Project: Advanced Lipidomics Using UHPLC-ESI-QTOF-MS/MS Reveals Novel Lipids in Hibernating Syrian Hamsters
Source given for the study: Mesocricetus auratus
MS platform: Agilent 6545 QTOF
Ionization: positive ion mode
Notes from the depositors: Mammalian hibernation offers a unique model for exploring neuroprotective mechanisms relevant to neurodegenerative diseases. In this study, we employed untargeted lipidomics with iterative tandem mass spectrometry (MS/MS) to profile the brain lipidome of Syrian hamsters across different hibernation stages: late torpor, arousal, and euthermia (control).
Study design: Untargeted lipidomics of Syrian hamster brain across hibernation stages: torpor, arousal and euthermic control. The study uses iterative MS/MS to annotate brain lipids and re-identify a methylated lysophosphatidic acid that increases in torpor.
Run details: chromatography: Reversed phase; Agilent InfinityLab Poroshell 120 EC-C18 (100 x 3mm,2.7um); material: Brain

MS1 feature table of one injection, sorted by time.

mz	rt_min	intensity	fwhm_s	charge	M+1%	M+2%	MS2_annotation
656.539	7.27	2.8e3	7	-	-	-
577.519	7.28	7.7e3	7	1	39	-
598.486	7.28	3.1e3	6	1	47	-
909.546	7.29	5.0e3	6	1	49	17
771.514	7.29	3.0e3	6	1	47	15
706.539	7.31	9.9e4	6	1	37	7
764.590	7.32	1.0e4	9	1	42	11
429.289	7.38	3.2e3	16	1	25	-
409.321	7.41	3.7e3	16	-	-	-
395.305	7.41	3.5e3	17	-	-	-
536.503	7.41	3.2e3	6	1	38	-
735.587	7.41	2.5e3	7	1	59	17
423.336	7.41	2.7e3	16	-	-	-
594.557	7.43	1.6e4	6	1	38	9
864.622	7.44	8.6e3	7	1	54	12
880.507	7.44	3.4e3	13	1	53	-
806.570	7.47	2.8e4	9	1	44	11
858.525	7.47	6.4e3	15	1	50	16
837.547	7.48	1.2e4	16	1	28	-
784.509	7.48	3.1e3	13	-	-	-
836.544	7.50	2.5e4	16	-	-	-
762.528	7.50	9.9e3	14	1	45	-
729.591	7.54	2.0e4	6	1	42	11
790.607	7.56	3.7e4	7	1	43	10
732.556	7.57	2.1e5	9	1	42	8
754.535	7.57	8.4e3	9	1	40	13
735.563	7.59	2.7e3	9	-	-	-
764.523	7.67	2.5e4	7	1	42	11
786.504	7.67	4.6e3	8	-	-	-
808.486	7.67	2.2e3	7	1	50	-
787.507	7.69	2.5e3	6	-	-	-
788.543	7.74	5.4e3	19	1	51	16
840.622	7.79	4.7e3	6	1	51	16
782.570	7.79	3.8e4	7	1	44	11
721.549	7.80	6.7e3	7	1	39	-
705.590	7.88	2.3e3	7	1	38	-
821.580	7.95	5.1e3	8	1	49	-
780.552	7.96	4.3e3	10	-	-	-
758.570	8.01	4.7e4	8	1	44	11
740.522	8.01	1.0e4	8	1	43	13
816.622	8.01	4.0e3	7	1	51	14
747.566	8.02	1.4e5	7	1	39	8
689.511	8.02	3.6e3	8	1	49	16
706.539	8.02	4.7e4	7	1	37	8
577.519	8.02	1.8e4	7	1	37	8
711.494	8.02	8.8e3	8	1	43	-
805.618	8.02	5.2e3	7	1	45	15
733.475	8.03	4.1e3	8	1	41	15
717.590	8.09	3.3e3	8	1	36	-
720.554	8.17	1.1e4	8	-	-	-
721.557	8.18	4.5e3	9	-	-	-
774.583	8.20	2.5e3	10	-	-	-
773.580	8.22	5.3e3	10	-	-	-
881.564	8.22	2.3e3	15	-	-	-
797.580	8.29	3.7e3	7	1	49	15
756.553	8.29	3.8e3	7	1	46	-
577.519	8.37	7.2e3	8	1	43	-
761.581	8.38	1.3e4	8	1	43	12
725.510	8.38	2.8e3	8	1	39	11
746.570	8.46	1.5e4	10	1	41	-
748.527	8.56	5.8e3	9	1	43	15
784.585	8.57	3.0e3	11	1	55	-
605.550	8.68	2.7e3	10	-	-	-
128.954	8.71	2.3e3	63	-	-	-
727.591	8.80	4.0e3	9	1	30	-
802.651	8.80	2.9e3	8	1	53	-
767.584	8.80	9.2e3	8	1	25	-
766.581	8.82	2.2e4	8	-	-	-
744.598	8.82	1.2e4	9	1	46	-
726.588	8.82	8.6e3	8	-	-	-
668.619	8.94	4.9e3	20	-	-	-
538.519	8.96	7.1e3	9	-	-	-
520.509	8.96	5.5e3	8	1	31	-
560.501	8.97	6.2e3	9	1	37	9
539.523	8.98	3.0e3	8	1	27	-
596.573	8.99	3.3e4	9	1	38	7
724.527	9.01	3.1e3	8	1	44	-
836.594	9.07	2.1e3	8	-	-	-
789.660	9.09	6.5e3	7	1	51	14
769.562	9.09	3.4e3	8	-	-	-
731.609	9.10	8.1e5	8	1	41	9
753.590	9.10	9.7e4	7	1	39	8
835.591	9.10	4.6e3	8	-	-	-
104.107	9.11	3.0e3	13	-	-	-
755.071	9.13	3.7e3	9	1	51	-
1465.169	9.14	6.8e3	6	1	90	41
1487.150	9.14	3.1e3	7	1	94	51
738.582	9.16	4.5e3	11	1	18	-
540.304	9.17	2.5e3	11	-	-	-
734.573	9.18	2.4e6	11	1	47	10
792.625	9.18	7.0e5	12	1	45	10
1468.134	9.18	3.3e4	6	1	84	33
1490.114	9.18	7.1e3	6	1	86	34
756.554	9.20	1.6e5	11	1	40	8
772.526	9.20	8.7e3	10	1	48	17
838.555	9.20	8.1e3	12	1	45	-
757.054	9.20	5.9e3	8	1	21	-
795.632	9.21	1.0e4	12	-	-	-
841.530	9.23	2.5e3	12	1	51	18
810.600	9.26	2.8e3	12	1	55	-
786.658	9.36	2.2e4	7	1	45	12
750.587	9.37	3.2e4	7	1	42	9
728.605	9.37	2.1e4	9	1	42	11
892.655	9.37	7.3e3	7	1	53	15
834.602	9.37	3.0e4	8	1	48	12
1495.151	9.37	2.7e3	9	1	50	-
710.593	9.38	3.0e3	9	1	47	14
856.583	9.38	2.2e3	8	1	55	-
622.590	9.40	6.1e4	9	1	39	7
586.518	9.40	7.3e3	10	1	38	9
1494.148	9.40	3.3e3	9	-	-	-
546.526	9.41	9.7e3	10	1	39	-
1510.165	9.41	2.8e3	9	1	95	52
564.537	9.43	1.9e4	9	1	39	9
821.649	9.46	1.3e4	16	1	15	-
864.572	9.46	1.0e4	16	-	-	-
760.591	9.47	3.0e6	16	1	56	13
1520.170	9.47	8.3e4	9	1	96	40
1542.149	9.47	1.3e4	9	1	98	41
1162.359	9.47	2.8e3	9	2	139	-
818.643	9.49	7.9e5	16	1	46	11
798.543	9.49	1.1e4	14	1	46	16
783.071	9.49	1.1e4	12	1	18	-
782.571	9.51	2.2e5	14	1	44	9
865.575	9.51	4.6e3	16	1	29	-
890.566	9.57	3.0e3	17	1	44	-
867.546	9.57	2.6e3	19	1	58	-
790.560	9.58	1.1e4	31	-	-	-
791.563	9.59	4.9e3	25	-	-	-
680.480	9.61	2.1e3	12	1	44	18
721.509	9.63	1.8e5	12	1	44	9
663.455	9.63	5.8e4	12	1	43	8
685.435	9.64	2.6e3	11	-	-	-
792.555	9.70	5.5e4	10	1	43	12
814.536	9.70	8.5e3	10	1	46	14
836.518	9.70	3.3e3	11	1	50	14
850.607	9.72	5.2e3	9	1	51	15
844.654	9.74	1.9e4	12	1	48	12
786.602	9.76	7.2e4	14	1	40	9
808.582	9.76	4.1e3	13	1	49	-
826.676	9.76	4.0e3	11	1	54	16
808.665	9.77	4.1e3	10	1	44	18
848.658	9.77	2.7e3	10	1	53	17
776.593	9.80	2.5e3	10	1	47	-
718.538	9.84	2.2e4	12	1	43	11
740.520	9.84	4.0e3	11	1	49	13
868.653	9.85	3.1e3	8	1	54	-
811.604	9.88	1.1e4	11	1	26	-
810.601	9.90	2.3e4	11	-	-	-
748.585	10.01	4.2e3	14	1	50	-
733.622	10.04	1.1e4	10	1	43	-
532.439	10.05	6.0e3	24	-	-	-
533.443	10.08	2.1e3	22	-	-	-
745.557	10.08	4.8e3	14	-	-	-
515.413	10.08	3.8e3	23	-	-	-
537.395	10.08	3.5e3	22	-	-	-
744.554	10.12	1.2e4	12	-	-	-
766.535	10.12	2.3e3	12	1	52	-
573.466	10.15	1.7e4	24	1	35	10
775.596	10.19	1.5e4	9	1	42	-
812.520	10.20	2.8e3	11	1	54	-
768.555	10.20	4.0e4	10	-	-	-
610.588	10.20	3.3e3	10	1	40	-
769.557	10.22	1.7e4	10	1	24	5
826.606	10.24	2.3e3	8	1	56	-
833.665	10.25	2.7e3	11	1	36	-
792.670	10.25	2.2e3	11	1	60	-
934.601	10.26	2.4e3	11	-	-	-
810.682	10.27	9.7e3	10	1	49	15
788.671	10.27	5.2e3	8	1	46	-
890.638	10.27	2.3e3	12	-	-	-
832.662	10.29	4.6e3	11	-	-	-
753.604	10.29	2.4e3	9	-	-	-
730.619	10.30	3.8e3	10	1	52	21
752.601	10.31	5.1e3	10	-	-	-
745.621	10.33	2.7e3	10	-	-	-
748.586	10.45	6.8e3	15	1	43	15
718.574	10.46	4.2e3	11	1	47	16
222.112	10.53	6.8e3	102	-	-	-
225.131	10.57	2.1e3	101	-	-	-
753.548	10.63	2.5e3	10	1	42	-
118.086	10.69	9.5e4	112	-	-	-
119.090	10.77	5.3e3	109	-	-	-
775.605	10.80	7.2e3	15	-	-	-
744.589	10.80	2.5e3	13	-	-	-
721.593	10.81	3.1e3	14	-	-	-
224.128	10.82	1.3e4	105	-	-	-
774.602	10.82	1.5e4	15	-	-	-
776.607	10.83	2.1e3	17	-	-	-
128.954	10.85	2.1e3	83	-	-	-
720.590	10.86	7.3e3	12	-	-	-
779.564	10.95	2.6e3	16	-	-	-
776.559	10.97	9.3e3	10	1	48	-
768.587	11.11	2.3e3	12	-	-	-
746.607	11.14	5.8e4	11	1	38	9
834.678	11.14	2.1e3	7	-	-	-
702.543	11.14	1.8e4	8	1	40	-
812.697	11.14	4.6e3	7	1	59	17
724.524	11.14	3.9e3	8	-	-	-
804.658	11.15	2.6e3	12	1	47	17
772.629	11.24	2.3e4	8	1	44	12
794.613	11.24	5.7e4	6	1	43	10
754.619	11.24	1.6e4	6	1	44	13
830.683	11.24	1.4e4	7	1	52	14
856.699	11.28	1.3e4	5	1	48	14
780.635	11.28	1.1e4	6	1	53	13
696.650	11.28	4.0e3	11	1	55	16
786.612	11.28	3.4e3	6	1	50	-
820.628	11.29	5.4e4	5	1	42	10
798.646	11.29	1.6e4	6	1	46	15
728.559	11.32	1.9e4	8	1	42	11
750.541	11.32	4.1e3	8	1	47	-
772.522	11.32	2.2e3	8	1	46	-
752.559	11.33	1.3e4	5	1	44	10
774.540	11.34	3.2e3	6	1	47	15
624.606	11.35	8.1e5	6	1	41	7
588.534	11.35	9.8e4	6	1	34	5
566.552	11.37	1.5e5	6	1	34	6
548.541	11.37	8.7e4	6	1	34	6
1154.076	11.37	1.2e4	5	1	79	30
604.506	11.37	4.7e3	7	1	39	15
482.405	11.38	2.5e3	421	-	-	-
759.639	11.41	9.6e4	6	1	42	10	SM 38:1;O2, C43H87N2O6P [M+H]+
781.622	11.41	1.1e4	6	1	47	-
762.603	11.44	6.4e5	6	1	41	10
784.584	11.44	4.7e4	6	1	42	9
785.652	11.44	9.5e3	5	1	48	12
866.586	11.44	3.4e3	7	1	46	18
820.655	11.45	2.2e5	6	1	45	10
838.631	11.45	4.9e3	6	1	52	18
667.645	11.45	2.7e3	8	1	62	-
800.556	11.45	2.6e3	6	1	46	19
798.645	11.47	6.4e3	6	1	49	-
856.698	11.47	3.1e3	6	1	54	17
824.661	11.48	7.3e3	5	1	53	-
806.649	11.48	5.4e3	6	1	57	19
882.714	11.48	3.5e3	5	1	58	18
778.618	11.50	3.3e4	4	1	44	18
794.592	11.50	2.2e3	5	1	49	-
814.688	11.52	1.9e4	4	1	45	13
756.635	11.52	1.6e4	4	1	49	12
738.624	11.52	3.1e3	6	1	56	24
804.630	11.53	1.3e4	10	1	45	-
796.586	11.53	9.0e3	5	1	58	17
840.704	11.53	7.8e3	6	1	49	16
782.651	11.53	7.3e3	5	-	-	-
828.692	11.53	3.5e3	5	-	-	-
788.620	11.55	1.7e6	7	1	49	12
846.672	11.55	5.8e5	7	1	48	12
810.601	11.55	1.6e5	6	1	45	9
650.620	11.55	1.8e4	6	1	41	11
826.572	11.55	8.3e3	7	1	43	17
892.601	11.55	7.5e3	8	1	49	14
811.100	11.55	6.1e3	6	1	19	-
1576.224	11.55	5.5e3	6	1	99	44
592.566	11.55	4.4e3	6	1	34	14
895.576	11.55	3.2e3	8	1	39	13
568.335	11.55	2.6e3	11	1	38	-
614.548	11.55	2.1e3	6	1	49	-
574.555	11.55	2.1e3	8	1	48	20
818.589	11.58	4.4e3	16	1	52	-
814.634	11.60	5.8e4	6	1	46	11
796.628	11.60	3.2e4	6	-	-	-
872.686	11.60	1.7e4	7	1	53	14
774.646	11.60	1.7e4	7	-	-	-
811.669	11.60	5.9e3	4	-	-	-
836.614	11.60	4.8e3	4	1	51	-
758.222	11.60	3.6e3	6	1	56	46
799.248	11.60	3.2e3	6	1	71	52
746.571	11.62	4.7e4	6	1	40	8
822.644	11.62	2.5e4	6	1	44	-
775.645	11.62	1.7e4	6	-	-	-
768.552	11.62	9.8e3	6	1	50	-
739.570	11.62	9.3e3	6	1	35	-
832.698	11.62	4.8e3	6	1	61	-
858.713	11.62	4.8e3	6	1	52	-
790.534	11.62	4.6e3	4	1	45	-
734.613	11.62	3.7e3	6	-	-	-
844.607	11.62	3.3e3	17	1	53	-
830.647	11.65	1.9e4	6	1	44	12
866.720	11.65	1.1e4	4	1	50	14
800.661	11.65	1.0e4	6	-	-	-
772.585	11.65	7.4e3	7	1	48	-
626.619	11.65	7.4e3	4	1	44	-
409.321	11.65	2.1e3	11	-	-	-
834.645	11.67	4.7e4	4	1	47	-
801.659	11.67	1.6e4	7	1	42	-
812.664	11.67	1.4e4	7	1	43	-
808.629	11.67	1.4e4	6	1	47	-
794.651	11.67	9.5e3	6	1	50	-
870.714	11.67	9.5e3	4	1	52	-
786.646	11.67	4.4e3	6	-	-	-
768.635	11.67	3.7e3	6	1	61	-	HexCer 39:2;O2, C45H85NO8 [M+H]+
844.696	11.67	3.0e3	6	-	-	-
850.617	11.67	2.3e3	4	1	51	-
395.305	11.67	2.2e3	11	1	26	-
765.585	11.69	1.2e4	6	1	44	14
760.629	11.69	6.6e3	6	-	-	-
368.425	11.69	5.2e3	53	-	-	-
830.706	11.69	2.3e3	4	-	-	-
816.704	11.72	1.5e4	4	-	-	-
623.619	11.72	1.0e4	7	1	43	-
848.660	11.72	4.1e3	6	1	51	-
565.566	11.72	3.2e3	8	1	33	-
805.678	11.72	2.9e3	6	-	-	-
758.651	11.74	1.5e4	6	1	49	-
781.635	11.74	1.2e4	4	1	26	-
638.619	11.74	1.0e4	6	1	41	-
806.648	11.74	8.0e3	4	-	-	-
784.663	11.74	5.0e3	4	-	-	-
842.719	11.74	4.4e3	4	-	-	-
799.667	11.76	3.3e3	8	-	-	-
817.647	11.76	2.3e3	10	-	-	-
548.504	11.79	6.0e4	6	1	34	6
780.591	11.79	1.5e4	4	1	78	-
526.519	11.79	1.1e4	8	1	32	-
807.596	11.79	9.8e3	4	-	-	-
818.649	11.79	7.7e3	6	1	50	-
475.414	11.79	5.8e3	4	1	28	-
802.572	11.79	4.7e3	6	1	54	19
776.620	11.79	4.4e3	7	1	51	-
589.530	11.79	4.0e3	7	1	45	-
746.605	11.79	2.3e3	7	1	43	-
803.638	11.81	5.4e3	6	1	28	-
730.576	11.83	7.6e4	6	1	37	7
752.557	11.83	1.9e4	6	1	39	-
774.539	11.83	7.4e3	8	1	42	-
772.622	11.83	5.9e3	6	1	45	-
836.657	11.83	5.1e3	6	-	-	-
640.588	11.83	4.0e3	25	-	-	-
686.571	11.83	3.7e3	4	-	-	-
589.461	11.83	3.5e3	27	1	31	14
843.665	11.83	2.1e3	8	-	-	-
826.680	11.86	3.6e5	4	1	53	12
884.733	11.86	3.3e5	4	1	56	15
808.669	11.86	2.6e5	4	1	53	-
800.663	11.86	1.2e5	4	1	45	-
858.717	11.86	1.0e5	4	1	48	-
782.653	11.86	9.5e4	4	1	45	-
756.591	11.86	2.6e4	10	1	45	9
748.622	11.86	1.1e4	6	1	37	9
664.625	11.86	9.1e3	8	1	50	-
646.613	11.86	6.6e3	4	1	45	-
798.639	11.86	3.4e3	6	-	-	-
838.617	11.86	3.0e3	6	-	-	-
638.610	11.86	3.0e3	8	-	-	-
848.662	11.88	2.9e5	6	1	54	-
822.645	11.88	1.0e5	6	1	44	-
774.638	11.88	4.0e4	6	1	38	10
864.633	11.88	9.4e3	6	1	51	-
930.661	11.88	3.9e3	7	1	60	-
778.573	11.88	3.7e3	7	1	47	-
825.654	11.88	2.3e3	7	-	-	-
612.557	11.90	1.5e4	6	1	39	-
873.267	11.90	1.3e4	4	1	78	69
667.527	11.90	1.1e4	4	-	-	-
577.519	11.90	6.7e3	6	1	38	-
832.241	11.90	5.5e3	4	-	-	-
581.561	11.90	3.5e3	20	1	45	-
464.358	11.90	2.3e3	421	-	-	-
522.597	11.90	2.1e3	17	1	41	-
832.667	11.93	2.8e5	4	1	51	-
811.687	11.93	1.3e5	4	1	24	-
652.637	11.93	1.2e5	6	1	37	-
792.672	11.93	3.7e4	4	1	45	-
662.572	11.93	2.5e4	4	1	44	-
678.651	11.93	2.1e4	6	1	48	9
784.663	11.93	1.3e4	8	-	-	-
595.586	11.93	8.2e3	6	1	27	-
620.598	11.93	3.7e3	10	1	38	-
638.573	11.93	3.0e3	6	1	42	-
868.738	11.95	2.7e5	4	1	56	-
813.687	11.95	2.1e5	6	1	50	10
835.669	11.95	3.3e4	6	-	-	-
787.669	11.95	1.5e4	8	1	50	18
842.720	11.95	1.3e4	4	-	-	-
802.678	11.97	9.8e4	4	1	56	-
824.660	11.97	9.3e4	4	1	43	-
828.693	11.97	6.5e4	6	1	53	16
850.674	11.97	6.4e4	7	1	45	-
704.667	11.97	3.0e4	4	1	44	-
860.730	11.97	2.6e4	4	1	48	-
790.633	11.97	2.1e4	6	1	44	-
886.745	11.97	1.6e4	6	1	53	-
668.619	11.97	6.4e3	23	1	47	15
666.638	11.97	3.0e3	7	-	-	-
866.650	11.97	3.0e3	7	1	57	-
695.676	11.97	2.2e3	7	-	-	-
816.649	12.00	8.5e4	6	1	44	10
836.663	12.00	7.7e4	4	-	-	-
874.702	12.00	2.9e4	6	1	48	15
796.667	12.00	2.4e4	4	1	53	-
842.664	12.00	1.4e4	6	1	47	13
862.674	12.00	1.3e4	7	1	49	-
873.734	12.00	1.0e4	7	-	-	-
840.692	12.00	6.7e3	6	1	58	-
793.617	12.00	6.2e3	4	-	-	-
838.632	12.00	6.1e3	6	1	45	84
900.717	12.00	5.0e3	6	1	60	-
898.745	12.00	4.2e3	6	-	-	-
